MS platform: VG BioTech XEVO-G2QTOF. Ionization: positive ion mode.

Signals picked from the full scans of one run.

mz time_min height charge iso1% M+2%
835.290 4.95 3.9e2 - - -
834.288 4.96 7.7e2 - - -
620.255 4.96 6.3e2 - - -
110.019 4.96 5.8e2 - - -
620.244 4.96 3.5e2 - - -
112.017 4.96 4.8e2 - - -
620.228 4.97 3.1e2 - - -
834.257 4.97 6.3e2 - - -
128.949 4.98 4.0e2 - - -
112.016 4.99 3.1e2 - - -
186.957 4.99 4.6e2 - - -
609.156 5.01 3.8e2 - - -
627.179 5.01 6.3e2 - - -
158.000 5.01 3.1e2 - - -
609.181 5.02 2.9e2 - - -
627.157 5.02 3.4e2 - - -
186.956 5.02 3.5e2 - - -
627.170 5.03 7.0e2 - - -
609.159 5.03 3.5e2 - - -
169.976 5.03 4.2e2 - - -
112.017 5.03 4.1e2 - - -
609.170 5.04 3.7e2 - - -
491.170 5.05 3.4e2 - - -
112.017 5.06 3.9e2 - - -
609.179 5.06 3.3e2 - - -
529.201 5.06 4.6e2 - - -
545.221 5.07 3.7e2 - - -
627.158 5.08 7.2e2 - - -
510.199 5.08 6.3e2 - - -
529.191 5.08 4.3e2 - - -
1151.326 5.08 3.4e2 1 94 -
491.169 5.08 5.0e2 1 44 -
763.138 5.08 3.0e2 1 44 -
627.147 5.08 4.7e2 - - -
491.178 5.08 3.9e2 - - -
111.018 5.09 4.8e2 - - -
726.374 5.09 7.3e2 1 18 -
547.201 5.09 4.9e2 1 24 -
481.193 5.09 3.3e2 - - -
626.188 5.09 5.0e2 - - -
627.179 5.09 4.1e2 - - -
191.142 5.10 5.7e2 - - -
589.139 5.10 3.0e2 - - -
1169.355 5.10 3.0e2 - - -
491.159 5.10 4.0e2 - - -
1256.380 5.11 4.2e2 - - -
761.136 5.11 3.4e2 - - -
627.157 5.11 5.6e2 - - -
130.965 5.11 3.5e2 - - -
614.198 5.11 4.5e2 - - -
1256.366 5.12 3.0e2 - - -
595.173 5.12 4.2e2 - - -
614.207 5.12 4.2e2 - - -
626.167 5.13 7.5e2 - - -
130.968 5.13 3.3e2 - - -
529.203 5.13 3.0e2 - - -
110.016 5.13 3.2e2 - - -
627.167 5.14 3.6e2 - - -
254.154 5.14 5.2e2 - - -
528.187 5.14 4.0e2 - - -
511.173 5.15 4.4e2 - - -
634.229 5.15 4.3e2 - - -
663.108 5.15 3.9e2 - - -
112.017 5.15 3.9e2 - - -
169.975 5.15 3.0e2 - - -
128.952 5.15 2.9e2 - - -
590.140 5.15 3.7e2 - - -
763.129 5.16 3.1e2 - - -
528.190 5.16 3.1e2 - - -
527.204 5.16 7.0e2 - - -
527.180 5.16 5.7e2 - - -
609.169 5.16 5.3e2 - - -
633.216 5.17 4.1e2 - - -
663.098 5.17 3.8e2 1 33 -
819.296 5.17 7.0e2 - - -
112.016 5.17 3.5e2 - - -
581.192 5.17 3.3e2 1 31 -
626.259 5.17 7.4e2 - - -
482.174 5.17 3.8e2 - - -
1115.299 5.17 2.9e2 - - -
1017.369 5.18 7.8e2 - - -
1017.329 5.18 5.3e2 - - -
362.095 5.18 4.2e2 - - -
650.168 5.18 4.0e2 - - -
663.119 5.18 5.3e2 - - -
581.222 5.18 3.0e2 - - -
1018.345 5.18 7.0e2 - - -
590.153 5.18 4.1e2 - - -
598.225 5.18 3.2e2 - - -
1018.360 5.18 7.2e2 1 29 -
590.135 5.18 4.8e2 - - -
463.172 5.18 4.6e2 - - -
643.187 5.18 4.1e2 - - -
493.186 5.18 3.1e2 - - -
609.145 5.18 6.5e2 - - -
581.201 5.18 6.0e2 - - -
643.198 5.18 3.0e2 - - -
626.271 5.19 7.5e2 - - -
527.192 5.19 7.3e2 - - -
493.175 5.19 4.4e2 - - -
